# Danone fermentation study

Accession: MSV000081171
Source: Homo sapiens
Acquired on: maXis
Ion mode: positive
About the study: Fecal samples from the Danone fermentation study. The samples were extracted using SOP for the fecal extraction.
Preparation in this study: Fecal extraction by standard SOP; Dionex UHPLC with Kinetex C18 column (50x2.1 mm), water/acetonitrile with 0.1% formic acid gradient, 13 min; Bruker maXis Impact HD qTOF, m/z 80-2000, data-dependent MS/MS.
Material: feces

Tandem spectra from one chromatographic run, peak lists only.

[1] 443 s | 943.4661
strong (>30%): 602.318 601.312
medium (5-30%): 603.321 315.095
weak (<5%): 940.577 939.645 939.446 712.159 604.325 602.257 601.194 592.366 545.255 527.242 500.238 499.244 494.349 486.370 485.353 483.381 482.286 481.278 471.172 315.055 259.035 213.029 179.069 87.043

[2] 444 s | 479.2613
strong (>30%): 479.265
medium (5-30%): 459.399 459.344 442.379 424.204 413.342 367.130 217.197
weak (<5%): 476.341 441.383 423.195 368.127 343.299 337.300 297.256 289.164 287.290 273.225 211.170 203.178 178.088 163.146 135.109 134.088 129.125 127.112 121.097 107.085

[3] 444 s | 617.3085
strong (>30%): 617.307
medium (5-30%): 615.447 615.414 614.408 613.913 562.250 561.237 561.197 483.362 481.255 431.121 427.321 401.283 357.262 344.167 337.105 325.156 323.152 299.152 278.209 271.195 227.174 153.095 124.956
weak (<5%): 457.970 375.045 221.139 168.088

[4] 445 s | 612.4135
strong (>30%): 612.414
medium (5-30%): 610.426 609.421 609.326 596.323 595.332 175.131 117.092
weak (<5%): 609.926 609.846 609.362 599.432 481.232 393.380 351.148 331.228 279.232 265.174 244.171 241.164 233.179 215.133 179.070 175.108 161.125 157.121 99.078 99.009

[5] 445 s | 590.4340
strong (>30%): 233.176 175.132 117.089
medium (5-30%): 590.433 588.378 588.338 587.388 587.334 433.239 411.357 397.226 391.234 379.204 349.260 310.303 291.212 277.227 259.177 245.107 229.141 222.273 204.159 161.046 143.032 123.081 115.074 108.084 99.079

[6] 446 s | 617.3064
strong (>30%): 617.306
medium (5-30%): 614.428 613.922 613.424 389.173 315.094
weak (<5%): 615.429 615.368 614.345 599.435 582.487 561.239 543.242 515.245 487.172 481.260 401.290 337.104 333.114 331.099 275.027 269.135 259.034 198.964 180.069 179.064 177.033 149.064

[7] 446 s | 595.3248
strong (>30%): 595.324 521.247 180.990
medium (5-30%): 593.581 593.270 579.321 539.263 465.186 386.794 349.178 311.317 311.199 310.306 291.217 262.997 237.049 215.144 175.132 162.979 155.069 152.993 134.984 133.087 123.079 118.095 117.021 99.005 87.040

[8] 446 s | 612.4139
strong (>30%): 612.413
medium (5-30%): 609.369 595.307 315.094 180.990 117.092
weak (<5%): 610.429 610.388 610.331 609.923 609.908 609.437 609.308 609.282 596.327 522.243 521.251 505.330 319.188 269.133 254.161 195.056 186.126 179.067 175.129 168.056 147.118 81.030

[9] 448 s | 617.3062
strong (>30%): 617.305
medium (5-30%): 615.446 315.096 269.136
weak (<5%): 615.769 615.527 615.352 615.293 614.491 614.429 614.345 613.911 613.411 600.442 599.428 562.250 561.247 543.245 515.244 495.359 449.811 401.290 389.172 351.142 321.243 275.026 195.062 155.108

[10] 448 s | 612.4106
strong (>30%): 612.414
medium (5-30%): 610.441 610.338 609.326 595.320 215.148 186.124 175.136 117.090
weak (<5%): 610.840 610.427 610.385 609.853 599.422 563.378 432.855 410.771 389.246 317.171 283.281 279.208 273.182 265.123 244.164 227.164 164.064 101.097 83.084

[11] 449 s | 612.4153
strong (>30%): 612.412
medium (5-30%): 610.430 609.840 609.347 609.317 389.174 332.230 215.145 180.989 175.135
weak (<5%): 610.317 609.939 609.434 595.313 447.305 389.260 358.336 331.729 315.283 315.093 302.210 283.263 269.140 259.115 209.050 157.105 155.106 117.089

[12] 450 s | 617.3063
strong (>30%): 617.303
medium (5-30%): 615.428 615.325 614.433 561.246 389.164 315.095
weak (<5%): 613.425 599.418 597.472 547.256 540.006 487.185 427.365 405.152 351.962 316.102 289.939 270.142 265.162 259.032 233.080 211.146 191.128 180.986 175.138 167.068 138.042

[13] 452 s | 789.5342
strong (>30%): 789.534
weak (<5%): 787.550 787.498 786.583 786.475 785.583 785.511 776.538 775.529 653.388 569.433 552.328 551.311 477.311 415.332 392.934 365.131 357.429 356.230 311.292 310.280 309.276 309.234 228.134 184.079 171.057 144.077 133.088

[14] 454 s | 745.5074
strong (>30%): 745.510
weak (<5%): 743.937 743.478 743.431 742.543 742.471 741.561 741.496 732.510 731.503 731.467 603.013 538.321 532.247 463.243 451.184 447.289 440.324 436.345 365.293 363.975 363.422 334.221 310.280 309.277 169.030 163.123 151.096

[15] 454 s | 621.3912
strong (>30%): 621.392
medium (5-30%): 619.872 619.433 619.369 529.331
weak (<5%): 619.270 618.895 618.428 618.326 531.356 530.331 529.232 481.253 478.289 469.353 401.286 351.745 311.157 294.290 254.924 233.183 231.148 177.088 175.131 121.094 117.091 108.082 101.063

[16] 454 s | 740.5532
strong (>30%): 740.557 309.279
medium (5-30%): 737.522 729.953 723.528 535.266 438.255 337.109 310.283 265.159 193.090 189.054 167.030 135.115 110.106 89.058
weak (<5%): 577.359 531.307 441.262 323.125 247.815 177.113 175.109 164.150 133.062 129.017 111.076 76.959

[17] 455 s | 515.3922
strong (>30%): 515.389
medium (5-30%): 513.356 513.306
weak (<5%): 513.518 512.408 512.350 512.013 497.366 495.340 478.337 381.274 367.689 294.106 264.201 227.054 212.204 203.175 192.078 189.110 164.064 153.095 149.055 137.136 109.090 100.984 96.043 90.058 85.085

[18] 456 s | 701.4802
strong (>30%): 701.481
weak (<5%): 699.497 699.442 699.331 698.521 698.449 697.520 688.508 665.526 602.916 553.247 507.575 504.820 400.716 365.135 365.051 310.281 309.278 306.283 295.354 277.219 231.075 220.079 168.143 133.085 117.085 115.074 89.062

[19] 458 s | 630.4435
strong (>30%): 619.394 233.173 186.125 175.133 117.090 81.031
medium (5-30%): 628.448 628.396 627.407 621.419 620.391 619.894 615.480 533.364 505.328 481.266 447.282 411.150 331.211 309.275 291.225 273.187 244.168 215.146 137.104 131.085 124.997 99.076

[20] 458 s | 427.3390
strong (>30%): 427.337
medium (5-30%): 120.081
weak (<5%): 425.378 425.331 425.238 404.157 394.358 393.360 333.072 324.326 318.019 313.261 313.135 309.222 255.217 235.211 231.218 184.126 181.158 163.149 159.119 155.145 144.088 141.055 116.050 107.076 95.047 91.052

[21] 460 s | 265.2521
strong (>30%): 265.254
medium (5-30%): 263.242 248.247 247.245 196.964 191.181 179.063 177.160 167.179 167.142 150.121 149.133 137.135 136.121 135.112 121.098 111.079 97.102 93.070 83.082 81.069

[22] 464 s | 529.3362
strong (>30%): 381.189 325.129 269.064 251.056
medium (5-30%): 527.399 527.320 526.471 526.381 509.377 455.249 451.344 353.199 339.291 326.129 321.237 283.145 270.062 252.058 245.138 223.061 203.180 195.064 177.052 152.079 151.074 125.020 123.041 85.097

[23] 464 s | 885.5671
strong (>30%): 885.568
medium (5-30%): 883.675 883.606 882.568 864.585 534.380 533.359 490.343 489.347 411.135 87.045
weak (<5%): 883.456 883.241 882.705 881.625 881.527 865.626 596.330 533.394 515.359 499.190 471.331 455.170 367.116 357.265 244.125 172.113 126.097

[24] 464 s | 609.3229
strong (>30%): 609.327
medium (5-30%): 607.355 606.446 606.398 603.407 598.380 597.882 597.383 595.342 563.381 553.269 533.368 527.811 515.353 507.265 499.195 497.209 490.334 490.315 489.339 479.266 321.126 309.278 305.181 269.129 133.086 124.998 89.057

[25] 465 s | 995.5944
strong (>30%): 995.599
weak (<5%): 993.717 993.550 992.767 992.681 992.556 822.114 776.616 736.054 724.667 683.381 679.234 657.361 591.284 577.387 503.234 455.837 437.237 401.297 357.262 309.841 301.183 203.134 200.015 190.078 149.057 93.071 89.061

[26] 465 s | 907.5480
strong (>30%): 907.551
medium (5-30%): 904.611
weak (<5%): 905.696 905.616 905.571 903.631 903.556 659.070 593.368 539.331 490.334 489.353 474.392 427.765 415.262 415.190 415.143 347.173 327.896 327.232 313.228 277.220 260.743 185.189 124.996 124.984 97.101 83.083

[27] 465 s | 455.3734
strong (>30%): 455.373
medium (5-30%): 453.347 441.387 437.339 424.473 393.311 390.284 382.192 365.305 341.302 299.693 239.240 229.194 193.120 183.118 179.103 153.132 149.132 139.111 137.130 135.111 131.084 125.088 121.100 119.084 115.074 95.088 86.057

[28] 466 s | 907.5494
strong (>30%): 907.549
medium (5-30%): 905.608 593.341
weak (<5%): 904.648 904.430 903.538 866.238 863.578 767.387 636.607 597.428 594.326 533.368 487.263 483.375 459.203 450.344 449.314 446.250 285.158 273.229 257.093 239.208 205.108 203.119 173.090 125.089 86.101

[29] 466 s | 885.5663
strong (>30%): 885.568
medium (5-30%): 883.577 882.573 864.590 533.368 490.341 489.348 472.330 471.327 437.225 367.112 357.264
weak (<5%): 882.660 882.440 870.545 577.392 551.297 549.375 534.372 507.271 455.161 401.288 364.079 350.133 249.161 209.036 194.016 175.135

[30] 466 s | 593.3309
strong (>30%): 593.333
medium (5-30%): 591.505 591.378 591.324 590.377 554.488 543.036 536.322 430.245 421.351 402.265 389.262 357.266 351.259 346.771 310.303 299.213 289.235 281.145 277.215 273.237 213.128 207.127 206.140 185.187 123.116 115.072 87.048

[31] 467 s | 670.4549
strong (>30%): 670.454 667.512
medium (5-30%): 668.518 668.442 667.981 663.938 663.413 659.474 365.131 325.194 249.012 117.089
weak (<5%): 661.479 659.951 494.329 447.293 357.301 336.223 331.735 331.229 304.212 291.207 273.139 266.161 251.189 199.136 144.072 133.088

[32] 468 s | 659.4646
strong (>30%): 659.465 657.454 447.294 273.186 244.173 186.121 175.136 117.090
medium (5-30%): 657.934 657.343 656.954 656.456 643.465 581.456 383.163 381.179 366.212 351.313 323.254 291.217 233.174 215.143 211.125 157.105 124.082 99.078 89.059 81.029

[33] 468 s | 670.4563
strong (>30%): 670.456
medium (5-30%): 668.510 667.984 667.502 659.474 365.132 325.198 313.196 233.170 186.120 155.056 117.090
weak (<5%): 668.418 656.552 466.286 437.018 398.702 366.134 360.205 355.283 312.297 291.213 235.155 175.134 169.099 151.117 118.100 102.067

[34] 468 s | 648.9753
strong (>30%): 337.101 175.133 117.091
medium (5-30%): 647.440 647.365 646.445 646.400 641.913 571.331 525.520 457.267 436.330 349.261 349.178 338.107 289.214 238.118 233.174 205.158 204.150 177.106 176.135 166.128 146.090 137.094 115.071 108.085 99.079

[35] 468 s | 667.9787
strong (>30%): 667.988 666.437 665.443
medium (5-30%): 664.382 663.435 657.993 621.421 619.856 604.426 447.286 446.316 401.296 377.877 365.131 361.754 360.758 357.263 326.215 311.303 302.202 295.224 279.053 253.160 244.161 186.123 175.130 117.090 108.087

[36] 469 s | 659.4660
strong (>30%): 273.189 244.165 233.174 215.145 186.126 175.134 117.090
medium (5-30%): 656.517 648.418 643.453 621.420 563.379 506.337 505.345 487.326 447.301 408.316 389.250 302.208 262.205 233.217 175.088 157.105 118.091 115.077 99.079 81.032 80.023

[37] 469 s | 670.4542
strong (>30%): 670.458
medium (5-30%): 668.506 667.973 667.506 186.121 117.092
weak (<5%): 668.422 667.463 667.379 663.932 663.419 660.940 660.476 659.955 659.502 619.402 366.136 349.259 325.201 311.296 302.207 283.263 233.177 215.148 175.132 157.101 97.925 81.029

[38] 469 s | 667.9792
strong (>30%): 667.977 666.445 665.441 365.136 244.168 186.124 175.132 117.089
medium (5-30%): 663.427 659.974 657.990 447.308 402.287 401.288 389.265 357.768 357.263 337.107 335.135 325.200 313.190 311.208 309.290 302.217 273.184 235.162 233.180 99.080

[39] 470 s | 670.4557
strong (>30%): 670.457
medium (5-30%): 668.488 667.975 667.509 273.188 175.131 117.090
weak (<5%): 667.454 667.382 663.920 659.960 563.385 447.292 418.801 389.250 365.133 357.277 325.200 302.707 302.205 244.170 233.171 227.128 215.146 186.126 101.093 99.076 81.032

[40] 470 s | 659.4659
strong (>30%): 273.182 233.172 186.124 175.131 117.088
medium (5-30%): 657.453 657.416 619.418 563.374 505.340 505.308 447.295 430.283 389.250 313.194 302.207 291.242 291.214 251.147 244.164 215.145 206.140 157.105 147.110 115.073 101.098 99.081 81.032

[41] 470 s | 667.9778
strong (>30%): 667.980 666.439 665.436 357.262 273.183 244.168 215.149 117.090
medium (5-30%): 665.492 665.344 664.463 659.476 621.407 505.869 505.333 447.313 402.300 389.252 365.140 325.198 323.089 313.197 311.285 295.218 233.177 186.124 175.132 87.043

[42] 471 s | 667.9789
strong (>30%): 667.980 666.448 665.441 365.137 273.187 117.089
medium (5-30%): 664.439 660.473 659.466 506.334 505.335 401.277 357.257 325.199 302.207 299.729 279.065 264.186 255.154 244.165 233.174 227.128 215.146 186.123 175.129 157.121 101.096 99.078

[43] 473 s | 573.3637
strong (>30%): 313.093 257.027
medium (5-30%): 571.421 570.508 500.291 499.303 445.233 444.234 443.222 375.326 370.143 369.153 365.140 337.100 314.091 261.105 258.035 239.018 211.023 193.012 183.028 171.026 167.030 165.019 150.069 149.057 139.041 87.040

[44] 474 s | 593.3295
strong (>30%): 593.330
medium (5-30%): 591.418 591.387 590.362 537.262 493.241 489.360 466.212 463.204 411.354 311.310 310.309
weak (<5%): 590.907 575.503 498.303 473.372 437.215 357.263 330.185 290.173 266.080 262.139 243.120 212.025 205.121 193.007 139.113 95.038

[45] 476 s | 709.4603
strong (>30%): 709.458 707.419 365.133 357.260
medium (5-30%): 706.808 706.482 543.356 403.275 401.287 366.143 323.083 314.236 313.235 295.215 287.155 261.190 239.106 215.138 178.180 175.134 158.126 149.063 101.057 87.042
weak (<5%): 706.930 415.220 290.230 81.067

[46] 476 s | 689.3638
strong (>30%): 689.368 687.479 687.414
medium (5-30%): 687.359 686.903 686.481 686.330 685.976 663.041 636.291 631.266 497.268 480.227 479.274 463.244 449.236 366.187 331.847 315.240 289.232 279.236 273.173 234.138 215.151 195.153 175.131 117.097 107.082

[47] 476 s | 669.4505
strong (>30%): 669.451 667.505 666.438
medium (5-30%): 667.460 666.515 666.391 659.466 652.324 561.380 465.733 457.283 420.227 402.274 401.287 389.772 378.257 371.246 365.137 333.118 331.222 325.196 311.294 283.266 271.073 189.032 173.114 151.002 117.090

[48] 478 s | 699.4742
strong (>30%): 699.476
medium (5-30%): 697.492 697.412 696.434 687.471 630.462 541.480 461.342 459.318 457.379 401.229 389.251 369.272 355.290 346.250 317.164 307.287 306.276 291.212 276.142 242.272 233.175 233.123 229.137 215.145 175.134 163.113 117.088

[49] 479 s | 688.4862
strong (>30%): 688.481 685.449 497.270 479.264 331.203 244.156 233.173 215.146 197.008 186.125 117.089 81.032
medium (5-30%): 686.453 633.302 498.270 447.298 423.203 402.217 341.188 302.213 257.040 215.016 170.014 169.022 157.105 148.076 101.094 99.080

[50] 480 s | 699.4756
strong (>30%): 699.475
medium (5-30%): 697.515 697.473 697.001 459.315 244.163 186.124 175.132 117.089
weak (<5%): 697.565 697.425 696.649 696.478 679.468 621.431 505.331 476.858 447.282 401.233 389.241 331.196 302.725 261.111 233.169 213.113 157.109 99.078 81.030

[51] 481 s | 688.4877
strong (>30%): 447.296 244.167 215.148 175.133 157.120 117.089
medium (5-30%): 686.452 685.475 679.455 621.409 563.379 505.338 479.257 445.275 389.254 371.240 302.707 302.209 291.210 273.189 234.181 233.175 206.140 186.124 176.134 101.095 87.043 81.028
